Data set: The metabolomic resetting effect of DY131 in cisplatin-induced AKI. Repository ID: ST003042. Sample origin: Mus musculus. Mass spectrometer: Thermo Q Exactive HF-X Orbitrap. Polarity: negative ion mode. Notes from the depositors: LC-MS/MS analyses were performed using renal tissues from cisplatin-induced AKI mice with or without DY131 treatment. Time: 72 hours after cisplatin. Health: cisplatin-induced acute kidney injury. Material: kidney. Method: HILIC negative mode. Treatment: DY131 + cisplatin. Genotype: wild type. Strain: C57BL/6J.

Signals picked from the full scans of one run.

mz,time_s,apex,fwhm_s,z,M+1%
134.864,355,1.4e4,12,-,-
236.918,355,1.1e4,14,-,-
149.044,356,6.2e4,5,-,-
205.082,356,5.2e4,4,-,-
160.910,356,2.2e4,23,-,-
217.107,356,2.1e4,9,-,-
184.097,356,1.9e4,5,-,-
193.008,356,1.4e4,9,-,-
82.029,356,9.3e3,15,-,-
278.929,357,1.3e4,7,-,-
108.044,357,1.1e4,18,-,-
230.102,359,4.1e4,4,-,-
209.045,359,1.7e4,24,-,-
71.013,359,9.0e3,11,-,-
163.024,360,1.5e5,9,-,-
145.061,360,1.0e5,4,-,-
165.040,360,4.4e4,13,-,-
241.119,360,3.4e4,5,-,-
240.098,360,2.4e4,5,-,-
360.035,360,1.8e4,6,-,-
199.169,360,1.8e4,12,-,-
335.039,360,1.6e4,5,-,-
328.185,360,9.2e3,6,-,-
199.035,361,6.9e4,4,-,-
176.034,361,5.3e4,16,-,-
197.042,361,2.2e4,8,-,-
153.029,361,2.1e4,22,-,-
264.040,361,1.7e4,7,-,-
325.184,361,1.4e4,8,-,-
310.174,361,8.3e3,6,-,-
94.029,362,4.2e4,29,-,-
191.019,362,4.2e4,17,-,-
280.060,362,2.8e4,4,-,-
196.993,362,2.4e4,20,-,-
234.007,363,2.3e4,4,-,-
139.025,363,1.7e4,17,-,-
208.045,363,8.8e3,11,-,-
157.122,364,6.6e4,13,-,-
96.968,364,4.8e4,28,-,-
156.029,364,3.2e4,7,-,-
91.029,364,1.8e4,13,-,-
236.105,364,1.2e4,7,-,-
96.008,365,3.3e4,29,-,-
250.038,365,1.9e4,8,-,-
146.965,366,2.4e5,11,-,-
429.126,367,1.0e5,6,-,-
537.664,367,5.2e4,4,-,-
309.170,367,4.7e4,18,-,-
254.015,367,4.3e4,8,-,-
122.975,367,3.2e4,6,-,-
315.081,367,3.0e4,11,-,-
82.953,367,2.5e4,15,-,-
166.983,367,2.2e4,12,-,-
239.077,367,2.1e4,27,-,-
514.672,368,1.1e5,4,-,-
525.664,368,8.4e4,4,2,79
252.054,368,3.5e4,4,-,-
327.180,369,4.9e4,6,-,-
334.049,371,2.1e5,3,-,-
328.984,372,2.3e5,4,-,-
246.981,373,2.5e5,5,-,-
172.957,374,2.3e5,3,-,-
259.129,376,2.3e5,5,-,-
123.901,376,1.7e5,36,-,-
203.028,377,2.1e5,12,-,-
253.217,377,2.9e4,26,-,-
79.956,377,2.4e4,27,-,-
131.034,378,2.5e5,7,-,-
125.899,378,5.8e4,56,-,-
159.065,378,4.2e4,4,-,-
243.098,378,2.5e4,4,-,-
132.029,380,1.9e4,7,-,-
284.267,380,1.8e4,7,-,-
173.092,381,1.4e5,5,-,-
286.060,381,8.0e4,4,-,-
242.079,381,3.6e4,4,-,-
241.093,381,2.1e4,17,-,-
159.029,383,7.6e4,7,-,-
160.910,383,1.9e4,13,-,-
134.864,383,1.7e4,8,-,-
290.019,383,1.7e5,6,-,-
71.013,383,9.9e4,6,-,-
186.113,383,1.4e4,9,-,-
228.087,384,1.9e5,5,-,-
265.083,384,1.3e5,4,-,-
150.041,384,6.4e4,15,-,-
320.038,384,6.3e4,11,-,-
193.035,384,6.2e4,13,-,-
309.170,384,4.8e4,31,-,-
133.013,384,4.4e4,27,-,-
172.001,384,4.0e4,5,-,-
235.953,384,3.6e4,11,-,-
145.049,384,3.5e4,11,-,-
191.019,384,3.5e4,8,-,-
154.036,384,2.7e4,10,-,-
253.056,384,1.4e4,4,-,-
183.003,384,1.3e4,7,-,-
194.081,384,1.0e4,6,-,-
232.013,385,5.5e4,6,-,-
105.018,385,4.8e4,15,-,-
127.014,385,4.7e4,8,-,-
82.953,385,2.8e4,20,-,-
132.867,385,2.3e4,16,-,-
170.011,385,2.2e4,4,-,-
302.073,385,1.8e4,6,-,-
431.071,385,1.6e4,7,-,-
226.108,385,1.4e4,11,-,-
213.051,386,6.1e4,5,-,-
244.093,386,2.4e4,6,-,-
153.029,386,1.5e4,9,-,-
167.118,386,1.3e4,8,-,-
337.078,387,1.2e5,4,-,-
158.045,387,4.1e4,6,-,-
123.055,387,2.5e4,10,-,-
315.081,387,2.5e4,15,-,-
212.092,387,1.8e4,10,-,-
159.065,388,1.0e5,6,-,-
202.035,388,2.4e4,4,-,-
306.171,388,1.5e4,14,-,-
224.022,389,2.0e5,4,-,-
225.064,389,4.5e4,4,-,-
140.034,389,2.4e4,14,-,-
209.045,389,2.0e4,20,-,-
360.035,389,1.9e4,8,-,-
164.038,390,7.6e4,8,-,-
297.004,390,2.8e4,9,-,-
189.978,390,2.5e4,6,-,-
192.066,390,1.6e4,9,-,-
115.039,391,1.7e5,10,-,-
80.964,391,3.0e4,5,-,-
254.015,391,2.3e4,15,-,-
194.905,391,1.9e4,13,-,-
106.040,391,1.7e4,9,-,-
239.077,392,4.3e4,7,-,-
102.055,393,1.7e5,6,-,-
174.991,393,5.1e4,39,-,-
233.154,393,2.4e4,18,-,-
293.176,393,2.1e4,16,-,-
227.201,393,1.8e4,9,-,-
308.098,394,8.0e4,6,-,-
297.243,394,3.2e4,17,-,-
218.006,394,2.7e4,8,-,-
295.227,394,2.0e4,22,-,-
189.087,395,1.1e5,6,-,-
208.056,395,3.6e4,6,-,-
265.020,395,1.7e4,8,-,-
227.064,396,1.8e5,6,-,-
291.130,396,1.0e5,4,-,-
167.043,396,1.0e5,6,-,-
138.019,396,9.0e4,36,-,-
109.039,396,6.7e4,15,-,-
481.164,396,5.7e4,4,-,-
125.034,396,5.1e4,8,-,-
329.086,396,4.3e4,4,-,-
323.037,396,3.9e4,15,-,-
86.024,396,3.5e4,22,-,-
212.032,396,2.1e4,7,-,-
143.034,397,1.8e5,4,-,-
211.082,397,2.9e4,8,-,-
303.051,397,2.7e4,5,-,-
395.115,397,2.1e4,6,-,-
305.027,397,2.0e4,11,-,-
243.038,397,1.8e4,6,-,-
241.217,397,1.7e4,26,-,-
94.029,398,5.2e4,34,-,-
85.028,398,2.4e5,5,-,-
210.007,398,8.3e4,3,-,-
272.086,398,4.1e4,5,-,-
258.072,398,2.1e4,5,-,-
188.067,399,2.3e5,3,-,-
245.113,399,9.9e4,4,-,-
299.097,399,8.0e4,5,-,-
261.037,399,3.8e4,10,-,-
311.168,399,2.5e4,27,-,-
233.154,399,2.2e4,6,-,-
113.034,400,1.8e5,7,-,-
114.018,400,1.5e5,10,-,-
249.054,400,2.2e4,8,-,-
377.059,400,1.2e4,6,-,-
214.048,401,1.1e5,4,-,-
100.003,401,2.5e4,6,-,-
235.953,401,1.7e4,5,-,-
207.014,402,1.6e5,6,-,-
380.062,402,8.9e4,4,-,-
156.066,402,3.3e4,7,-,-
339.096,402,1.5e4,6,-,-
159.065,403,1.5e5,5,-,-
369.098,404,9.7e4,13,-,-
250.144,404,1.9e4,19,-,-
218.139,405,1.3e5,4,-,-
85.003,405,7.6e4,5,-,-
157.122,405,7.3e4,7,-,-
114.935,406,2.0e5,19,-,-
383.114,406,6.9e4,10,-,-
90.026,406,5.6e4,37,-,-
143.070,406,4.8e4,5,-,-
428.109,407,2.4e5,4,-,-
152.995,407,2.0e5,4,-,-
374.121,407,1.7e5,5,-,-
197.021,407,1.3e5,4,-,-
